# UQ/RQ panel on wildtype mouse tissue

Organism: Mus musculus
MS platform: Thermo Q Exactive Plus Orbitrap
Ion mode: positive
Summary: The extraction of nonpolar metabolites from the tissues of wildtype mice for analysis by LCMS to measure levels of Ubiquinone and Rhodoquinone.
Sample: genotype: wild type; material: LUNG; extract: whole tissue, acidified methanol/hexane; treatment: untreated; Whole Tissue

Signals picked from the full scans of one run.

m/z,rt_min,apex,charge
816.561,1.10,2.5e4,-
708.527,1.12,4.8e4,1
832.609,1.12,2.3e4,-
818.604,1.14,3.1e4,-
601.524,1.14,2.7e4,-
787.617,1.14,6.4e4,-
704.555,1.14,3.0e4,-
798.595,1.15,2.3e4,-
816.563,1.17,2.9e4,-
658.512,1.17,2.9e4,-
606.552,1.18,2.5e4,1
816.572,1.19,2.6e4,-
798.593,1.20,2.5e4,-
740.527,1.20,3.1e4,-
708.543,1.21,3.2e4,-
832.608,1.21,2.3e4,-
614.485,1.21,4.2e4,-
704.546,1.22,2.5e4,-
798.594,1.25,2.3e4,-
834.626,1.25,6.3e4,-
816.569,1.28,2.6e4,-
834.625,1.28,6.2e4,-
834.598,1.30,6.2e4,-
765.546,1.30,2.3e4,-
834.625,1.33,6.5e4,-
708.537,1.37,3.3e4,-
765.552,1.41,2.3e4,-
834.598,1.41,6.0e4,-
672.528,1.43,2.3e4,-
708.521,1.43,6.5e4,1
773.446,1.43,2.4e4,-
861.522,1.44,2.5e4,1
601.522,1.45,2.7e4,-
798.557,1.46,2.5e4,-
708.530,1.48,3.5e4,-
685.391,1.49,4.4e4,-
729.418,1.49,3.5e4,-
704.547,1.49,2.7e4,-
641.367,1.49,4.4e4,-
816.568,1.51,3.3e4,-
798.555,1.51,3.0e4,-
834.624,1.52,6.8e4,-
704.552,1.52,2.5e4,-
816.558,1.53,2.7e4,-
818.606,1.53,3.4e4,-
763.594,1.53,2.3e4,-
832.606,1.55,2.3e4,-
798.541,1.59,3.0e4,-
816.560,1.59,2.9e4,-
708.545,1.61,2.3e4,-
708.542,1.66,2.5e4,-
704.542,1.67,2.3e4,-
704.550,1.69,2.3e4,-
748.533,1.72,4.6e4,-
680.482,1.72,5.2e4,1
708.520,1.72,4.8e4,1
816.565,1.72,3.3e4,-
742.549,1.73,2.5e4,-
708.528,1.76,3.3e4,-
798.549,1.77,3.2e4,1
601.521,1.79,2.6e4,-
765.551,1.79,2.5e4,-
801.691,1.79,2.3e4,-
704.550,1.81,3.0e4,1
789.532,1.81,5.6e4,-
797.592,1.81,3.7e4,-
773.446,1.81,2.7e4,-
798.538,1.82,4.2e4,-
802.567,1.82,2.8e4,1
817.475,1.82,2.6e4,-
729.418,1.82,4.6e4,-
817.454,1.82,2.9e4,-
861.508,1.82,2.9e4,1
686.396,1.82,2.3e4,-
748.526,1.82,5.3e4,-
774.539,1.82,4.1e4,-
818.587,1.83,2.8e4,-
818.609,1.84,3.0e4,-
816.560,1.84,4.1e4,-
701.409,1.84,3.1e4,-
641.367,1.84,6.6e4,-
817.451,1.84,2.7e4,-
685.391,1.85,6.3e4,-
642.370,1.85,2.5e4,-
763.595,1.86,2.4e4,-
818.586,1.86,2.7e4,-
818.609,1.87,3.3e4,-
816.568,1.88,3.5e4,-
748.527,1.89,4.7e4,-
861.506,1.89,2.5e4,-
708.533,1.91,3.3e4,-
680.482,1.91,5.3e4,1
773.445,1.91,3.0e4,-
709.514,1.91,2.3e4,-
861.514,1.91,2.8e4,-
860.523,1.92,3.8e4,-
816.556,1.93,3.9e4,-
704.551,1.94,2.8e4,-
748.538,1.94,4.1e4,-
708.541,1.96,2.3e4,-
